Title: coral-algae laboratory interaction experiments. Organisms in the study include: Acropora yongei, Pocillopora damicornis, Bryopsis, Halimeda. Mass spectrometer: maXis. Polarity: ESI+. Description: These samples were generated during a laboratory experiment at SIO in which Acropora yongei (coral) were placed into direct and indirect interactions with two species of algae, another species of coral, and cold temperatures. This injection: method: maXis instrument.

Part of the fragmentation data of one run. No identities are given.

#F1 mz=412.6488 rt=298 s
127.0337[78]; 143.0346[40]; 201.0379[42]; 215.0997[40]; 217.1983[42]; 227.0710[42]; 244.9040[38]; 252.8737[40]; 264.3250[38]; 265.8626[39]; 272.2019[42]; 272.8813[54]; 272.9272[38]; 273.1112[40]; 274.1143[44]; 275.0862[41]; 277.0682[44]; 284.9131[38]; 296.0641[40]; 301.1349[40]; 332.8552[80]; 337.0833[39]; 350.8632[40]; 352.8649[100]; 354.8756[40]; 355.3413[39]; 358.1163[40]; 364.8636[41]; 370.8939[50]; 372.8900[38]; 374.1078[40]; 374.8542[53]; 376.8932[43]; 380.8559[41]; 381.8304[56]; 394.1303[42]

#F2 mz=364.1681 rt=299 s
105.0691[43]; 109.0943[47]; 123.0122[56]; 130.0291[57]; 131.0043[47]; 133.0641[45]; 147.1153[42]; 149.0565[41]; 159.0033[45]; 168.0199[41]; 168.0637[46]; 170.9238[51]; 171.0512[47]; 202.0996[75]; 218.1139[41]; 219.0540[46]; 241.0555[54]; 243.8819[46]; 254.9111[63]; 265.8761[60]; 266.0544[51]; 269.0724[46]; 273.9206[53]; 275.0877[49]; 282.1184[49]; 283.1228[100]; 292.9079[44]; 293.0572[44]; 293.8695[49]; 294.0566[41]; 300.8827[99]; 311.0519[55]; 316.8785[45]; 322.2166[47]; 330.3857[44]; 333.8613[54]

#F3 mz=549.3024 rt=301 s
105.0660[50]; 139.0424[50]; 141.0419[55]; 141.0655[54]; 177.0996[70]; 185.0394[54]; 227.0260[59]; 227.1309[85]; 229.0375[66]; 256.8857[55]; 320.9182[52]; 324.0386[67]; 329.1116[57]; 337.2622[54]; 340.3398[52]; 357.1087[56]; 360.9285[59]; 374.8273[56]; 375.0582[61]; 377.2214[59]; 380.6620[65]; 386.4674[66]; 396.8546[62]; 400.8210[54]; 432.8246[65]; 436.8127[54]; 438.2766[60]; 442.1518[67]; 442.4901[66]; 444.8523[60]; 451.4897[67]; 451.5235[74]; 488.8364[56]; 515.0248[51]; 527.2288[57]; 547.2395[100]

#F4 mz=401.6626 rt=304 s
123.0735[47]; 127.0339[100]; 139.0293[73]; 142.0541[46]; 179.0574[42]; 210.0961[46]; 210.1422[49]; 215.1431[44]; 231.0667[58]; 242.1425[44]; 265.0655[63]; 266.0796[43]; 270.0247[46]; 274.0679[47]; 279.0371[43]; 282.1222[49]; 290.8462[44]; 294.8882[44]; 295.2024[46]; 300.9038[48]; 301.9182[45]; 304.8589[46]; 313.8726[45]; 314.8574[68]; 317.8268[46]; 318.1245[43]; 319.3811[49]; 335.8613[52]; 351.2751[60]; 353.8434[45]; 356.8979[47]; 359.3510[49]; 369.3734[53]; 384.1683[50]; 386.3458[45]; 399.0076[52]

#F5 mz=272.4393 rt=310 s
76.9623[20]; 105.0761[21]; 112.1091[23]; 131.0078[25]; 139.1240[22]; 144.9168[30]; 144.9670[24]; 145.0748[25]; 147.0234[27]; 157.1232[20]; 158.9299[24]; 167.9165[30]; 170.9322[22]; 181.9342[23]; 185.9003[20]; 186.9293[24]; 194.9108[22]; 194.9209[32]; 198.9387[100]; 200.0806[30]; 210.9415[22]; 214.9207[27]; 216.9429[42]; 216.9476[93]; 221.9414[24]; 228.9472[20]; 230.2456[33]; 232.9535[24]; 233.8982[23]; 234.9118[20]; 234.9482[40]; 234.9758[22]; 242.9098[33]; 252.9242[23]; 256.2645[22]; 269.9334[20]

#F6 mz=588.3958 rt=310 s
56.9278[8]; 98.9857[9]; 117.0614[7]; 133.9944[9]; 146.0752[14]; 173.0852[13]; 174.0386[8]; 178.8423[10]; 184.0747[100]; 185.0715[12]; 193.1451[7]; 217.1662[8]; 223.9571[8]; 241.9264[9]; 249.1601[8]; 253.9277[8]; 299.0927[8]; 300.2456[8]; 329.2453[8]; 331.2846[8]; 382.6664[8]; 401.9485[8]; 405.2822[13]; 406.3055[8]; 412.7866[8]; 418.8393[7]; 443.6583[13]; 469.7430[8]; 477.9266[10]; 479.8061[9]; 484.8185[10]; 496.2184[8]; 502.5271[7]; 512.7356[8]; 549.7745[10]; 551.0105[9]

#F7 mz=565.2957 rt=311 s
117.0485[16]; 156.0461[17]; 162.0459[16]; 168.0738[20]; 211.2710[17]; 234.0322[18]; 251.1159[19]; 260.0501[16]; 279.1140[18]; 305.0864[21]; 336.9996[17]; 340.1053[16]; 351.8722[17]; 357.1315[16]; 364.2071[19]; 368.0798[17]; 381.1860[15]; 400.1648[16]; 404.8595[15]; 411.1765[21]; 421.3250[19]; 439.1575[100]; 440.1588[44]; 440.2171[18]; 441.1633[19]; 441.2134[31]; 442.2105[23]; 444.1400[19]; 454.8461[21]; 478.7745[17]; 484.7747[15]; 494.8243[16]; 499.7722[19]; 510.1907[19]; 521.2658[16]; 563.2348[16]

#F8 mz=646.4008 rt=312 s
105.1148[34]; 202.0680[32]; 213.1561[30]; 275.0497[31]; 313.1128[34]; 332.1843[30]; 352.8682[44]; 390.8452[38]; 405.2871[30]; 406.4286[33]; 441.1570[32]; 441.3093[35]; 445.2925[71]; 446.3037[100]; 459.3086[45]; 470.8504[34]; 473.7626[62]; 480.7815[33]; 485.8297[36]; 496.9665[44]; 508.2654[29]; 521.2061[31]; 529.4265[34]; 530.8364[30]; 532.5325[43]; 539.2289[34]; 556.2866[32]; 569.2787[70]; 570.2654[57]; 570.3010[39]; 577.7170[30]; 578.3671[33]; 588.2755[38]; 590.8026[35]; 596.2613[31]; 629.3663[59]

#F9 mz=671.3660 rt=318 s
104.1143[61]; 105.1026[51]; 140.1483[63]; 145.0651[52]; 177.0889[52]; 179.0441[56]; 179.7845[53]; 188.0452[58]; 211.1378[68]; 247.0866[61]; 254.1967[58]; 263.1173[52]; 321.0462[48]; 344.1426[100]; 344.6591[75]; 345.1483[60]; 368.1251[67]; 389.2274[49]; 401.1830[54]; 463.8361[51]; 475.7639[53]; 479.8620[52]; 489.0514[49]; 509.2532[62]; 533.4734[52]; 548.7673[68]; 564.3339[54]; 585.2534[53]; 587.3523[49]; 592.7661[56]; 593.9283[66]; 596.7468[53]; 636.0072[53]; 651.1177[56]; 657.0974[61]; 669.3047[100]

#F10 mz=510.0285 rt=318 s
148.9291[35]; 177.0254[36]; 179.1106[36]; 184.0777[44]; 216.0949[45]; 241.1073[40]; 258.1009[37]; 259.2040[43]; 315.9370[39]; 333.1524[40]; 333.3557[46]; 344.1595[100]; 351.3572[43]; 356.8267[37]; 368.8884[43]; 370.8888[35]; 381.0807[37]; 381.1660[41]; 381.8262[44]; 398.2853[49]; 402.1712[55]; 403.9194[45]; 409.3437[41]; 409.8104[46]; 410.8263[77]; 413.8207[50]; 426.7612[47]; 428.8543[36]; 441.1194[38]; 456.8296[38]; 463.8018[36]; 469.3330[37]; 471.2516[40]; 484.0302[44]; 491.7988[35]; 507.3404[35]

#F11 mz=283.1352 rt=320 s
98.9737[67]; 131.0014[100]; 133.1073[38]; 135.0466[55]; 147.0305[38]; 154.0505[44]; 156.0309[50]; 164.0995[44]; 184.8898[37]; 195.0434[47]; 201.0828[44]; 204.8840[39]; 206.9261[42]; 207.9546[47]; 215.8911[82]; 217.9077[47]; 220.9706[41]; 221.9025[44]; 224.8966[44]; 225.8858[40]; 225.9456[38]; 226.7442[39]; 226.8970[37]; 226.9309[60]; 231.9015[49]; 233.9002[39]; 235.9045[40]; 242.9023[74]; 243.9091[39]; 244.9401[50]; 257.9986[39]; 260.9132[64]; 263.1108[39]; 263.1527[37]; 269.9212[62]; 276.2477[48]

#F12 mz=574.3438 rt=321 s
104.1074[13]; 105.0739[15]; 111.1511[14]; 123.1176[14]; 127.0196[18]; 132.0976[11]; 184.0755[100]; 185.0877[15]; 195.0280[12]; 231.1421[14]; 282.1140[14]; 282.1741[18]; 303.8764[11]; 319.2032[12]; 334.6743[14]; 358.7706[13]; 360.8447[15]; 380.2075[11]; 387.3113[12]; 390.0590[17]; 407.2101[13]; 410.0031[11]; 415.1033[16]; 423.4732[14]; 448.2180[21]; 448.2434[13]; 459.3421[13]; 477.0391[12]; 478.7385[11]; 482.2336[12]; 498.8468[14]; 519.1860[13]; 519.2419[12]; 530.2037[14]; 540.2925[11]; 560.3494[15]

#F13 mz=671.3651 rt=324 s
105.0698[22]; 117.0697[28]; 133.1072[23]; 145.1033[26]; 149.1303[26]; 157.1006[31]; 159.0804[24]; 167.8106[28]; 183.1131[45]; 187.1219[28]; 189.1207[22]; 195.1391[26]; 197.1363[26]; 202.1441[26]; 215.1815[48]; 229.1913[34]; 239.1787[29]; 257.1842[100]; 285.2079[26]; 321.1635[29]; 348.0591[24]; 349.2359[23]; 356.1582[27]; 357.2283[26]; 401.2463[24]; 435.0436[26]; 451.8734[27]; 459.5467[27]; 472.7889[29]; 488.7564[23]; 519.0427[30]; 526.9128[22]; 528.1000[29]; 578.3808[33]; 583.0905[23]; 586.7111[24]

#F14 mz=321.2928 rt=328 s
104.1072[23]; 109.0675[20]; 122.0412[21]; 123.9883[23]; 132.0565[19]; 136.9282[24]; 140.9141[20]; 148.0906[18]; 165.0151[28]; 180.9671[26]; 187.9108[18]; 191.0779[19]; 193.0894[22]; 196.0957[18]; 196.9039[20]; 197.9179[26]; 199.1421[24]; 209.1511[100]; 213.8851[20]; 214.9243[18]; 224.8829[21]; 232.9380[18]; 233.9047[19]; 236.0952[20]; 243.8655[20]; 245.8784[19]; 246.8895[20]; 262.9043[19]; 267.1247[18]; 272.8914[19]; 278.9024[29]; 281.1831[18]; 283.3409[21]; 288.8954[20]; 308.8841[18]; 309.0623[21]

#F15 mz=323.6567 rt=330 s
104.1183[27]; 111.0778[27]; 136.9326[38]; 162.9478[34]; 171.0298[30]; 173.1319[28]; 178.0053[30]; 179.0866[27]; 192.9521[44]; 207.1640[31]; 209.1634[39]; 212.9256[30]; 213.0863[29]; 219.8991[28]; 225.2796[28]; 234.9096[28]; 240.0987[33]; 245.8598[34]; 252.1057[30]; 253.9135[27]; 256.8693[37]; 258.1167[29]; 258.9095[30]; 261.1601[33]; 261.9156[49]; 267.1257[41]; 267.8694[31]; 272.8907[37]; 272.9663[32]; 277.9256[30]; 280.1207[31]; 280.9099[30]; 286.2969[30]; 290.8891[100]; 300.8965[28]; 302.0011[28]

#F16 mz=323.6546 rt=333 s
109.1084[28]; 136.9352[100]; 140.1481[23]; 154.9455[22]; 164.9333[25]; 180.1656[25]; 193.9522[39]; 196.1959[23]; 197.0844[37]; 210.9720[32]; 214.9185[22]; 235.8753[27]; 237.0890[29]; 238.1341[25]; 247.1019[28]; 247.8963[27]; 252.1086[28]; 252.8897[26]; 252.9159[26]; 254.8815[24]; 255.8593[23]; 258.9093[28]; 261.1067[24]; 262.1068[25]; 263.8857[23]; 276.9170[40]; 280.1290[29]; 282.0070[25]; 288.8996[23]; 289.1173[25]; 290.8951[54]; 291.8980[41]; 292.1290[24]; 299.1194[25]; 300.8687[27]; 300.9075[27]

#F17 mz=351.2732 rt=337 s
105.0724[73]; 107.0874[59]; 111.0861[35]; 117.0732[59]; 119.0807[67]; 119.0849[57]; 125.0596[34]; 125.0821[34]; 128.0569[42]; 130.0558[36]; 131.0963[37]; 135.1186[43]; 153.0256[39]; 155.0069[35]; 161.1324[100]; 162.1138[38]; 162.9449[89]; 171.1155[41]; 182.0332[37]; 184.0762[58]; 187.0498[45]; 187.1491[54]; 190.1145[43]; 198.9177[45]; 203.1063[40]; 205.0119[38]; 212.9237[37]; 213.0311[40]; 230.9296[37]; 231.0605[37]; 240.1263[37]; 259.2133[56]; 260.8933[38]; 309.8856[37]; 317.8478[39]; 325.1412[35]

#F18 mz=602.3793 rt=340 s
81.9632[10]; 98.9797[8]; 104.1048[24]; 140.1553[8]; 152.0730[8]; 165.0995[9]; 184.0751[100]; 202.0567[9]; 251.0651[8]; 256.9173[9]; 260.0882[9]; 267.0989[9]; 276.1355[11]; 278.8944[8]; 288.1537[11]; 291.0973[10]; 293.0101[11]; 308.1022[9]; 312.1214[8]; 333.1161[8]; 342.0435[9]; 357.1561[21]; 362.2173[9]; 395.2359[10]; 412.8829[11]; 413.1570[9]; 420.3414[9]; 421.2509[9]; 434.0493[9]; 438.3053[11]; 476.2299[25]; 508.9737[9]; 537.1625[9]; 541.2527[17]; 570.3005[9]; 588.3741[9]

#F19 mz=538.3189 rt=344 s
86.0338[35]; 104.1112[55]; 122.0918[42]; 147.1053[43]; 159.0154[36]; 189.1236[37]; 219.0775[48]; 231.0648[55]; 236.1444[38]; 251.1881[50]; 254.0890[47]; 273.0412[40]; 277.1441[40]; 283.0534[40]; 292.9830[44]; 295.2025[41]; 315.0083[43]; 315.1318[40]; 319.0864[36]; 355.2255[40]; 367.9916[42]; 376.4647[38]; 381.0031[44]; 389.1569[42]; 392.8523[35]; 398.7656[49]; 414.4884[40]; 423.4830[41]; 434.0370[38]; 437.1939[100]; 442.4824[44]; 470.8116[42]; 479.2110[60]; 489.0647[37]; 505.7808[36]; 535.2855[74]

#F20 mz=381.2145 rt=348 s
117.0611[16]; 131.0045[26]; 131.0874[24]; 138.0347[17]; 147.0313[40]; 156.0359[16]; 156.0656[19]; 158.9899[16]; 173.1109[16]; 187.0403[16]; 188.9348[16]; 194.0974[24]; 198.0550[16]; 198.0941[19]; 207.0867[17]; 221.1005[16]; 227.0617[16]; 228.0603[21]; 241.1503[17]; 257.0573[16]; 258.9445[17]; 270.0702[16]; 274.0742[16]; 275.1210[100]; 276.0361[16]; 276.1484[19]; 277.1107[19]; 297.1068[18]; 304.2786[16]; 313.1491[17]; 315.0679[17]; 319.1429[18]; 322.8902[17]; 349.9942[19]; 361.3548[16]; 379.1868[22]

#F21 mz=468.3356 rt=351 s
104.1038[33]; 147.0737[28]; 163.1483[22]; 177.0304[21]; 184.0778[100]; 196.0539[20]; 242.0773[21]; 256.0318[21]; 257.0827[25]; 264.8549[22]; 266.1069[28]; 275.1202[25]; 276.1285[23]; 293.0654[21]; 295.0969[23]; 295.2841[27]; 300.0450[23]; 301.9490[21]; 335.0052[20]; 337.1411[23]; 355.1570[25]; 371.8953[22]; 373.1180[20]; 373.1490[31]; 373.1796[28]; 381.0796[23]; 391.1757[21]; 391.2496[25]; 402.6812[21]; 408.1654[21]; 421.2177[23]; 427.5126[23]; 447.7242[22]; 448.0944[24]; 448.5280[20]; 450.2997[38]

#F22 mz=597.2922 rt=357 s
158.9989[66]; 159.9999[18]; 176.9965[18]; 184.0672[17]; 191.0124[22]; 199.0266[29]; 206.9385[20]; 215.0249[24]; 219.0093[33]; 220.0263[17]; 245.0504[17]; 255.1806[18]; 265.1048[17]; 275.0486[74]; 293.0525[53]; 294.0559[19]; 315.1610[100]; 316.1678[23]; 328.8990[18]; 371.2065[17]; 395.9918[19]; 417.7211[19]; 422.1415[22]; 441.3413[18]; 480.2460[23]; 486.7685[19]; 487.9974[23]; 495.2578[19]; 500.2498[25]; 503.5259[17]; 521.2339[17]; 526.1431[19]; 529.0840[20]; 551.2543[22]; 551.7879[18]; 552.2644[32]

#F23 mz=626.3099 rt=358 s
69.9937[41]; 107.9015[35]; 133.1055[37]; 145.0991[38]; 167.1063[39]; 199.0278[39]; 215.1526[45]; 248.7872[39]; 248.9942[52]; 332.0040[45]; 341.1868[41]; 349.0218[39]; 350.0514[38]; 353.1904[39]; 383.1661[37]; 383.6738[41]; 455.2304[41]; 477.1562[37]; 493.5344[52]; 499.2675[100]; 500.2863[77]; 502.3629[46]; 510.8248[46]; 519.7560[38]; 522.2156[36]; 523.2520[45]; 524.3122[37]; 528.7830[38]; 532.7714[43]; 534.3202[40]; 534.7844[48]; 571.2141[43]; 571.4137[36]; 581.2682[50]; 590.0794[36]; 619.5162[35]

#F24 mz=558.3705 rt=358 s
104.1144[13]; 156.0488[14]; 184.0863[13]; 197.0470[12]; 215.0768[12]; 250.0840[12]; 252.0939[13]; 283.1111[14]; 293.0433[11]; 302.1416[12]; 306.1519[12]; 309.0495[11]; 317.1122[11]; 320.0551[11]; 324.0822[13]; 344.0329[14]; 349.1889[12]; 353.8894[13]; 360.9670[12]; 377.6586[11]; 383.1765[19]; 395.1699[14]; 399.2491[28]; 455.2379[17]; 461.1822[15]; 470.8128[11]; 490.0733[11]; 497.3401[12]; 499.2645[100]; 499.3251[16]; 500.2732[56]; 501.2783[25]; 502.2738[17]; 502.8711[13]; 524.3350[12]; 536.3625[12]

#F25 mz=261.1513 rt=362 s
113.9968[41]; 131.0032[84]; 134.0701[32]; 134.9363[35]; 138.9738[34]; 140.9826[41]; 152.1219[38]; 156.0381[38]; 161.1382[44]; 164.9844[37]; 166.8976[46]; 167.0363[32]; 167.9111[33]; 173.9464[41]; 180.9511[34]; 187.0974[33]; 191.9336[51]; 194.9086[100]; 195.9152[33]; 196.1152[41]; 199.9172[41]; 200.9214[74]; 201.9409[32]; 203.9402[41]; 206.8894[36]; 209.9001[44]; 212.9254[34]; 212.9301[42]; 216.9443[32]; 218.9434[71]; 219.9344[32]; 226.9422[42]; 232.8409[32]; 233.8887[32]; 236.9308[32]; 251.9143[40]

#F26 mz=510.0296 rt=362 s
105.1086[61]; 154.8980[57]; 161.1332[64]; 191.1109[57]; 215.1022[75]; 238.0329[67]; 252.1340[72]; 265.0168[62]; 303.1457[57]; 363.2470[60]; 365.0681[58]; 365.1402[61]; 375.1785[62]; 383.1634[58]; 384.6749[69]; 389.2663[97]; 389.8392[79]; 392.8476[72]; 402.3184[60]; 410.1925[61]; 413.0159[72]; 418.4804[96]; 419.8399[64]; 422.9416[81]; 426.2230[58]; 444.0971[68]; 447.2785[69]; 447.8127[68]; 449.2359[67]; 449.9736[78]; 451.2464[100]; 463.3135[58]; 465.2712[65]; 465.9233[58]; 469.1087[58]; 486.8463[61]

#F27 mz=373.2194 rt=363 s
95.0940[37]; 105.0678[36]; 128.0592[42]; 128.9924[39]; 133.1050[47]; 134.9394[35]; 136.9259[33]; 145.1057[42]; 149.0916[36]; 170.9830[36]; 192.9651[37]; 193.0535[35]; 199.0467[43]; 201.0771[40]; 203.0298[50]; 205.9297[45]; 206.0952[35]; 226.1488[38]; 227.0167[43]; 228.9228[37]; 243.8749[35]; 255.2245[87]; 256.0924[45]; 261.1279[34]; 285.1006[42]; 293.8613[39]; 318.8654[51]; 326.3900[33]; 336.8763[100]; 337.8753[37]; 338.1093[35]; 339.1849[35]; 339.2947[38]; 354.8698[67]; 354.8917[35]; 373.2156[34]

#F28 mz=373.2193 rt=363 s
102.9973[42]; 105.0861[55]; 127.0443[46]; 151.1474[42]; 157.1030[42]; 167.1802[50]; 168.0141[43]; 183.0754[51]; 185.0299[52]; 193.0037[45]; 199.0298[49]; 212.9208[48]; 229.1243[43]; 235.8753[43]; 239.0708[43]; 240.1263[43]; 263.1009[46]; 264.9778[43]; 270.8908[46]; 273.0252[51]; 281.8969[52]; 285.1125[59]; 290.7477[46]; 295.9096[61]; 303.3360[55]; 311.8682[43]; 319.8784[49]; 336.8864[53]; 337.8766[56]; 346.8670[43]; 351.8712[48]; 352.9013[43]; 354.8835[100]; 354.9547[45]; 357.1732[64]; 365.0831[46]

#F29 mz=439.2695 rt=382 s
64.8900[39]; 104.1066[45]; 130.1124[32]; 145.0912[32]; 147.0206[36]; 147.0881[36]; 184.0770[81]; 186.1086[45]; 209.1400[39]; 230.0700[32]; 248.1967[35]; 266.2850[100]; 266.3224[32]; 278.8539[34]; 282.0936[35]; 295.0666[37]; 304.0113[32]; 320.8816[43]; 323.1971[38]; 330.0274[39]; 330.8333[32]; 339.1628[35]; 340.1004[31]; 341.1572[31]; 345.1746[34]; 356.1540[46]; 362.8538[32]; 368.8953[34]; 374.2067[34]; 378.8205[31]; 383.8014[34]; 389.8741[37]; 401.1509[32]; 402.1304[36]; 405.1781[36]; 423.1946[35]

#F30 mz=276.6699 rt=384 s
100.0168[29]; 104.1038[36]; 111.8692[26]; 112.9890[73]; 118.9184[35]; 135.9390[31]; 137.0376[34]; 149.0139[27]; 149.0358[26]; 152.9517[28]; 158.0385[60]; 162.9410[30]; 165.9205[31]; 173.0117[28]; 176.0769[28]; 184.0739[84]; 187.1764[25]; 192.9626[59]; 197.1049[33]; 198.9353[80]; 205.0178[28]; 210.9681[35]; 216.8786[34]; 216.9473[56]; 217.9381[75]; 219.1627[25]; 222.8899[27]; 223.0977[25]; 226.0144[25]; 232.0590[35]; 234.9552[100]; 235.9464[24]; 255.0056[27]; 257.1499[25]; 260.9257[25]; 274.1040[25]

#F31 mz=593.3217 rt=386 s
112.0206[6]; 142.0848[6]; 179.1478[5]; 184.0731[6]; 195.0947[5]; 201.2237[5]; 208.0006[100]; 209.9951[5]; 242.2822[28]; 243.2864[12]; 302.1440[12]; 338.3140[6]; 382.4710[5]; 386.1581[6]; 387.2919[5]; 387.3389[6]; 389.3041[42]; 390.2988[12]; 405.2999[7]; 406.2962[5]; 406.3260[5]; 411.2643[5]; 426.4857[5]; 458.2222[8]; 492.6894[5]; 496.2217[6]; 505.1904[5]; 509.2721[15]; 511.2454[8]; 525.2327[9]; 526.2308[8]; 535.2607[5]; 537.2681[5]; 543.7855[5]; 550.2529[6]; 569.2750[7]

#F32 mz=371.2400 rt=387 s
97.0662[25]; 104.1081[26]; 106.0810[25]; 110.9834[26]; 121.0198[23]; 136.9296[100]; 139.0230[23]; 142.9891[33]; 165.0176[23]; 177.0199[35]; 183.0028[23]; 186.0274[25]; 199.0523[25]; 199.0887[28]; 205.0522[35]; 205.9895[27]; 222.0534[26]; 226.9716[26]; 231.0967[27]; 252.0676[28]; 253.0755[65]; 254.0728[25]; 258.8677[26]; 261.9831[33]; 274.8892[33]; 284.8756[30]; 286.9295[42]; 293.8680[37]; 311.3102[30]; 311.8296[27]; 314.8562[33]; 318.8642[25]; 328.8693[26]; 337.9593[31]; 338.8699[25]; 356.1881[33]

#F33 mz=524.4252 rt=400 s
130.0990[36]; 146.1039[40]; 151.1085[39]; 151.1452[38]; 160.9921[36]; 161.1384[39]; 162.1140[39]; 169.0648[37]; 170.0978[36]; 173.1373[38]; 184.0642[47]; 195.0088[39]; 219.0569[46]; 236.1498[100]; 237.1537[40]; 299.1404[45]; 305.0806[37]; 315.1530[40]; 341.3104[91]; 342.3126[83]; 349.2363[39]; 365.0874[48]; 393.8223[39]; 407.3109[36]; 408.1579[39]; 415.1881[42]; 419.3679[60]; 422.3412[39]; 434.1322[39]; 434.2275[41]; 443.1428[37]; 446.1864[44]; 481.3876[41]; 506.3885[46]; 507.2439[39]; 508.3931[37]

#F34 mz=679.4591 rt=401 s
149.0091[7]; 153.9790[7]; 154.1986[9]; 202.0340[9]; 254.0794[9]; 257.0703[12]; 303.2498[12]; 341.1814[98]; 341.3232[9]; 341.6714[8]; 342.1822[68]; 343.1735[17]; 356.1756[10]; 357.1826[12]; 358.1844[8]; 358.7144[10]; 359.1890[100]; 360.1877[37]; 361.1950[15]; 361.8579[8]; 365.1101[8]; 365.1683[8]; 374.1728[8]; 375.1724[16]; 377.2026[29]; 378.1987[10]; 386.1935[8]; 395.3229[8]; 419.2497[9]; 460.0160[8]; 468.2697[8]; 475.3823[9]; 504.7438[9]; 522.2322[8]; 523.2504[8]; 563.7719[8]

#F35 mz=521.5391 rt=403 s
135.1186[55]; 175.1179[40]; 204.9950[37]; 247.0865[35]; 289.2480[35]; 292.9062[36]; 296.1151[49]; 305.0700[39]; 319.0720[35]; 322.8868[39]; 334.8527[45]; 352.2968[44]; 376.0788[36]; 381.3212[44]; 384.1488[44]; 385.1236[36]; 386.9784[42]; 390.8489[44]; 395.4729[40]; 421.0630[40]; 422.8150[43]; 424.9517[35]; 432.8033[35]; 440.2052[47]; 442.4732[38]; 451.4707[71]; 451.5229[37]; 459.2188[43]; 480.4891[39]; 489.4821[41]; 498.4879[100]; 501.1589[36]; 507.3734[41]; 507.4703[39]; 511.3175[36]; 518.3129[36]

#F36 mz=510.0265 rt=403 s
104.1046[89]; 184.0776[28]; 219.9286[30]; 229.0583[36]; 230.0976[28]; 239.2414[28]; 240.2497[37]; 241.0701[43]; 257.2385[28]; 276.1255[35]; 303.1562[30]; 303.2462[41]; 308.8773[35]; 313.2723[100]; 318.3338[41]; 319.6547[35]; 331.2924[56]; 347.1623[37]; 359.1814[28]; 370.9722[38]; 377.2016[28]; 384.1839[32]; 388.4118[32]; 393.0132[30]; 399.7068[31]; 432.3154[44]; 438.0804[36]; 440.1218[28]; 444.1727[30]; 456.7935[34]; 462.7960[28]; 465.5073[31]; 465.9964[28]; 502.1073[30]; 507.3118[32]; 508.3770[74]

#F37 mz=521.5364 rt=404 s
93.9132[56]; 117.0720[59]; 159.1294[54]; 175.0339[59]; 205.0037[59]; 234.9574[63]; 241.1783[58]; 247.0710[60]; 286.2332[54]; 301.1037[73]; 304.1229[55]; 313.6583[59]; 314.0951[69]; 347.1069[82]; 350.8990[56]; 352.7001[60]; 365.3040[59]; 381.0923[63]; 382.8331[64]; 408.2262[54]; 412.3136[58]; 415.1808[62]; 425.1733[55]; 426.8188[55]; 429.3486[63]; 436.8290[58]; 438.7925[55]; 442.9837[73]; 450.8306[63]; 453.1765[62]; 475.1074[62]; 489.4963[72]; 498.9673[90]; 499.4738[74]; 506.3666[100]; 507.5081[87]

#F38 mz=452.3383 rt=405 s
73.9554[20]; 91.0547[17]; 117.0719[13]; 136.9329[15]; 155.9763[18]; 156.0135[15]; 167.0209[14]; 167.0980[14]; 186.0221[13]; 201.9633[13]; 215.0701[14]; 221.9232[20]; 254.2726[14]; 263.0591[13]; 271.0611[13]; 280.2993[100]; 281.3015[64]; 282.3044[14]; 298.3171[34]; 300.8447[25]; 330.0784[16]; 336.8820[16]; 338.0691[16]; 343.0331[18]; 346.8362[13]; 357.1753[22]; 362.2133[13]; 362.8568[13]; 363.1696[14]; 365.1440[14]; 370.8784[13]; 378.8829[16]; 383.8837[15]; 410.8348[13]; 436.8618[14]; 449.7206[16]

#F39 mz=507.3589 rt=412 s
72.0935[45]; 104.1085[92]; 121.0596[49]; 133.1146[61]; 140.1416[49]; 180.9892[53]; 183.0169[53]; 191.0676[49]; 193.1011[63]; 194.9982[45]; 203.1524[44]; 217.1753[53]; 262.1071[56]; 268.0493[49]; 274.8921[45]; 304.8765[45]; 321.1859[52]; 323.3881[47]; 325.8813[43]; 382.2041[47]; 400.4834[51]; 403.0378[44]; 406.0088[45]; 410.8142[46]; 420.8359[49]; 421.2254[44]; 422.2237[46]; 444.8111[51]; 445.2557[56]; 446.2463[49]; 446.2925[47]; 448.2982[47]; 461.2600[100]; 463.2779[47]; 495.6566[45]; 505.2947[45]

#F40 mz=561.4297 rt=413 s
108.9967[51]; 115.0546[49]; 147.0140[55]; 153.1147[62]; 195.0018[64]; 200.9255[55]; 269.0486[54]; 291.1319[57]; 315.0902[60]; 317.9340[53]; 346.6782[56]; 351.1196[49]; 361.1520[69]; 363.2225[57]; 364.2316[68]; 369.0459[47]; 370.8799[56]; 381.8155[53]; 404.8719[52]; 423.1843[48]; 424.9693[49]; 432.7839[49]; 438.8185[54]; 441.7638[48]; 456.2596[59]; 459.2181[74]; 462.1988[62]; 476.1120[61]; 477.2395[100]; 480.4818[57]; 529.3728[63]; 534.2509[61]; 541.2796[47]; 549.2531[47]; 559.2836[83]; 559.3134[70]
